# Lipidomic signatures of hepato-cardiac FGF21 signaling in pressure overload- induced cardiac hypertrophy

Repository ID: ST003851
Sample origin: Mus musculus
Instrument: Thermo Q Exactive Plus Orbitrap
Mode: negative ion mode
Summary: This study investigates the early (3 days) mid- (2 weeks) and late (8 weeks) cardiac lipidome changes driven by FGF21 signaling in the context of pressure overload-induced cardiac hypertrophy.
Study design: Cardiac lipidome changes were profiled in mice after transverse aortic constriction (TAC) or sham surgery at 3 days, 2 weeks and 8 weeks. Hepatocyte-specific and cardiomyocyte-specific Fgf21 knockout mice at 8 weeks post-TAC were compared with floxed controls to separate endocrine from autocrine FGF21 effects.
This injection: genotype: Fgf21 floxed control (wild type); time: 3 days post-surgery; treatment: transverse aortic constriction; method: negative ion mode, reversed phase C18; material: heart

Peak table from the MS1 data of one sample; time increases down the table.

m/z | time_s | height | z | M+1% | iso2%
336.994 | 604 | 6.6e4 | - | - | -
573.038 | 604 | 6.5e4 | - | - | -
212.910 | 604 | 1.4e5 | - | - | -
331.003 | 604 | 6.5e4 | - | - | -
1041.539 | 604 | 6.3e4 | - | - | -
608.527 | 605 | 1.0e5 | 1 | 47 | -
712.530 | 605 | 8.1e4 | - | - | -
321.018 | 605 | 7.8e4 | - | - | -
905.441 | 605 | 6.7e4 | - | - | -
212.997 | 606 | 1.0e5 | - | - | -
791.620 | 606 | 2.3e5 | - | - | -
481.030 | 606 | 7.1e4 | - | - | -
229.009 | 607 | 1.0e5 | - | - | -
417.017 | 607 | 8.0e4 | - | - | -
757.052 | 607 | 6.5e4 | - | - | -
595.023 | 608 | 7.1e4 | - | - | -
331.022 | 608 | 6.2e4 | - | - | -
771.556 | 608 | 6.4e4 | - | - | -
475.022 | 608 | 6.4e4 | - | - | -
895.618 | 609 | 1.6e5 | - | - | -
453.018 | 609 | 7.1e4 | - | - | -
525.019 | 609 | 6.8e4 | - | - | -
885.440 | 609 | 6.6e4 | - | - | -
523.041 | 609 | 6.5e4 | - | - | -
603.029 | 609 | 6.3e4 | - | - | -
267.010 | 610 | 7.1e4 | - | - | -
589.032 | 610 | 6.7e4 | - | - | -
605.026 | 610 | 6.6e4 | - | - | -
317.007 | 610 | 6.2e4 | - | - | -
537.039 | 610 | 6.2e4 | - | - | -
815.629 | 611 | 1.7e5 | - | - | -
653.045 | 611 | 7.8e4 | - | - | -
607.060 | 611 | 6.3e4 | - | - | -
561.037 | 611 | 9.9e4 | - | - | -
573.020 | 611 | 8.4e4 | - | - | -
235.003 | 611 | 8.0e4 | - | - | -
431.016 | 611 | 7.3e4 | - | - | -
575.035 | 611 | 6.6e4 | - | - | -
495.029 | 612 | 1.0e5 | - | - | -
767.234 | 612 | 9.2e4 | 1 | 56 | -
399.010 | 612 | 8.4e4 | - | - | -
357.000 | 612 | 8.4e4 | - | - | -
870.475 | 612 | 7.7e4 | - | - | -
491.034 | 612 | 7.1e4 | - | - | -
685.052 | 612 | 7.1e4 | - | - | -
230.988 | 612 | 7.0e4 | - | - | -
334.997 | 612 | 6.3e4 | - | - | -
816.633 | 613 | 1.2e5 | - | - | -
909.432 | 613 | 1.1e5 | - | - | -
609.038 | 613 | 8.7e4 | - | - | -
908.431 | 613 | 7.9e4 | - | - | -
187.941 | 613 | 7.5e4 | - | - | -
449.024 | 613 | 7.3e4 | - | - | -
617.026 | 613 | 7.2e4 | - | - | -
517.031 | 613 | 6.8e4 | - | - | -
735.048 | 613 | 6.6e4 | - | - | -
651.049 | 613 | 6.6e4 | - | - | -
631.042 | 613 | 6.4e4 | - | - | -
912.432 | 613 | 1.2e5 | 1 | 51 | 42
910.432 | 613 | 9.8e4 | - | - | -
287.013 | 613 | 8.0e4 | - | - | -
906.433 | 613 | 7.2e4 | - | - | -
651.029 | 613 | 7.0e4 | - | - | -
152.995 | 613 | 6.9e4 | - | - | -
591.029 | 613 | 6.9e4 | - | - | -
477.018 | 613 | 6.8e4 | - | - | -
659.036 | 614 | 9.4e4 | - | - | -
449.007 | 614 | 8.4e4 | - | - | -
367.004 | 614 | 7.5e4 | - | - | -
703.043 | 614 | 7.1e4 | - | - | -
541.051 | 614 | 6.5e4 | - | - | -
495.009 | 614 | 6.4e4 | - | - | -
637.033 | 614 | 6.3e4 | - | - | -
180.991 | 614 | 6.3e4 | - | - | -
896.499 | 615 | 1.2e5 | - | - | -
649.033 | 615 | 7.5e4 | - | - | -
689.045 | 615 | 6.3e4 | - | - | -
563.017 | 615 | 8.9e4 | - | - | -
385.012 | 615 | 8.5e4 | - | - | -
911.432 | 615 | 8.1e4 | - | - | -
741.039 | 615 | 7.4e4 | - | - | -
764.552 | 615 | 7.1e4 | - | - | -
409.014 | 615 | 6.8e4 | - | - | -
425.026 | 615 | 6.5e4 | - | - | -
655.041 | 615 | 6.3e4 | - | - | -
810.567 | 616 | 1.4e5 | - | - | -
419.258 | 616 | 9.6e4 | - | - | -
413.026 | 616 | 8.5e4 | - | - | -
481.013 | 616 | 7.8e4 | - | - | -
221.004 | 616 | 6.3e4 | - | - | -
681.039 | 616 | 6.3e4 | - | - | -
763.570 | 617 | 2.4e5 | 1 | 23 | -
842.465 | 617 | 1.6e5 | - | - | -
559.041 | 617 | 8.2e4 | - | - | -
623.034 | 617 | 7.1e4 | - | - | -
477.038 | 617 | 6.9e4 | - | - | -
222.884 | 617 | 1.9e5 | - | - | -
259.901 | 617 | 1.1e5 | - | - | -
643.041 | 617 | 8.1e4 | - | - | -
363.029 | 617 | 7.3e4 | - | - | -
641.045 | 617 | 7.1e4 | - | - | -
331.003 | 617 | 6.8e4 | - | - | -
349.014 | 618 | 9.1e4 | - | - | -
834.529 | 619 | 2.3e5 | 1 | 53 | -
874.471 | 619 | 1.1e5 | 1 | 66 | -
811.569 | 619 | 9.6e4 | - | - | -
843.468 | 619 | 8.0e4 | - | - | -
281.006 | 619 | 7.4e4 | - | - | -
625.050 | 619 | 7.3e4 | - | - | -
555.029 | 619 | 7.1e4 | - | - | -
543.029 | 619 | 6.4e4 | - | - | -
801.566 | 620 | 2.9e5 | 1 | 49 | -
157.900 | 620 | 8.5e4 | - | - | -
691.042 | 620 | 6.2e4 | - | - | -
198.864 | 620 | 1.4e5 | - | - | -
567.028 | 620 | 6.3e4 | - | - | -
245.004 | 621 | 1.0e5 | - | - | -
905.441 | 621 | 8.3e4 | - | - | -
305.003 | 621 | 7.3e4 | - | - | -
183.006 | 621 | 6.3e4 | - | - | -
220.887 | 622 | 2.6e5 | - | - | -
283.001 | 622 | 1.0e5 | - | - | -
212.997 | 622 | 1.0e5 | - | - | -
212.910 | 623 | 2.6e5 | - | - | -
481.030 | 623 | 6.6e4 | - | - | -
940.488 | 623 | 1.2e5 | - | - | -
363.010 | 623 | 7.3e4 | - | - | -
820.586 | 624 | 1.4e5 | 1 | 72 | -
369.036 | 624 | 7.6e4 | - | - | -
840.614 | 625 | 1.7e5 | 1 | 52 | -
252.991 | 625 | 6.3e4 | - | - | -
353.025 | 625 | 7.2e4 | - | - | -
187.106 | 625 | 6.9e4 | - | - | -
238.995 | 625 | 6.8e4 | - | - | -
215.845 | 626 | 1.9e5 | - | - | -
209.004 | 626 | 8.7e4 | - | - | -
818.572 | 627 | 1.4e5 | 1 | 52 | -
199.850 | 627 | 1.1e5 | - | - | -
206.972 | 627 | 7.3e4 | - | - | -
255.026 | 627 | 7.1e4 | - | - | -
356.908 | 627 | 6.2e4 | - | - | -
223.019 | 627 | 6.2e4 | - | - | -
201.858 | 628 | 2.9e5 | - | - | -
401.006 | 628 | 1.0e5 | - | - | -
202.856 | 628 | 8.8e4 | - | - | -
301.956 | 628 | 8.6e4 | - | - | -
851.564 | 628 | 6.7e4 | - | - | -
200.118 | 628 | 1.2e5 | - | - | -
869.612 | 628 | 1.1e5 | - | - | -
770.572 | 628 | 9.4e4 | - | - | -
162.998 | 628 | 7.5e4 | - | - | -
696.507 | 628 | 6.4e4 | - | - | -
341.858 | 629 | 2.1e5 | - | - | -
314.861 | 629 | 9.6e4 | - | - | -
726.546 | 629 | 7.2e4 | - | - | -
291.008 | 630 | 1.3e5 | - | - | -
173.925 | 630 | 1.0e5 | - | - | -
287.904 | 630 | 8.1e4 | - | - | -
308.998 | 630 | 7.7e4 | - | - | -
953.486 | 630 | 7.0e4 | 1 | 73 | -
515.052 | 630 | 6.3e4 | - | - | -
695.505 | 630 | 1.3e5 | - | - | -
343.854 | 630 | 9.0e4 | - | - | -
230.988 | 630 | 7.8e4 | - | - | -
834.603 | 631 | 1.7e5 | 1 | 52 | -
868.609 | 631 | 1.7e5 | - | - | -
332.827 | 631 | 1.0e5 | - | - | -
212.997 | 631 | 8.8e4 | - | - | -
276.992 | 631 | 6.6e4 | - | - | -
289.012 | 631 | 6.4e4 | - | - | -
355.020 | 632 | 1.3e5 | - | - | -
319.003 | 632 | 8.9e4 | - | - | -
257.005 | 632 | 7.5e4 | - | - | -
205.009 | 632 | 7.3e4 | - | - | -
236.996 | 632 | 7.0e4 | - | - | -
1029.539 | 633 | 7.4e4 | 1 | 83 | -
712.530 | 634 | 2.7e5 | 1 | 47 | -
187.977 | 634 | 1.1e5 | - | - | -
192.988 | 634 | 9.3e4 | - | - | -
387.027 | 634 | 8.9e4 | - | - | -
820.602 | 635 | 1.6e5 | - | - | -
307.002 | 635 | 7.3e4 | - | - | -
507.028 | 635 | 6.3e4 | - | - | -
890.471 | 636 | 1.4e5 | - | - | -
810.528 | 636 | 9.3e4 | - | - | -
463.023 | 636 | 8.6e4 | - | - | -
435.028 | 636 | 6.3e4 | - | - | -
377.005 | 636 | 6.2e4 | - | - | -
242.176 | 636 | 6.2e4 | - | - | -
497.025 | 637 | 9.5e4 | - | - | -
913.445 | 637 | 7.1e4 | - | - | -
317.006 | 637 | 6.9e4 | - | - | -
359.015 | 637 | 6.6e4 | - | - | -
1486.086 | 638 | 1.3e5 | 1 | 99 | -
245.004 | 638 | 7.0e4 | - | - | -
547.058 | 638 | 6.4e4 | - | - | -
513.019 | 638 | 7.1e4 | - | - | -
841.645 | 639 | 6.7e4 | - | - | -
189.007 | 640 | 7.1e4 | - | - | -
621.038 | 640 | 7.7e4 | - | - | -
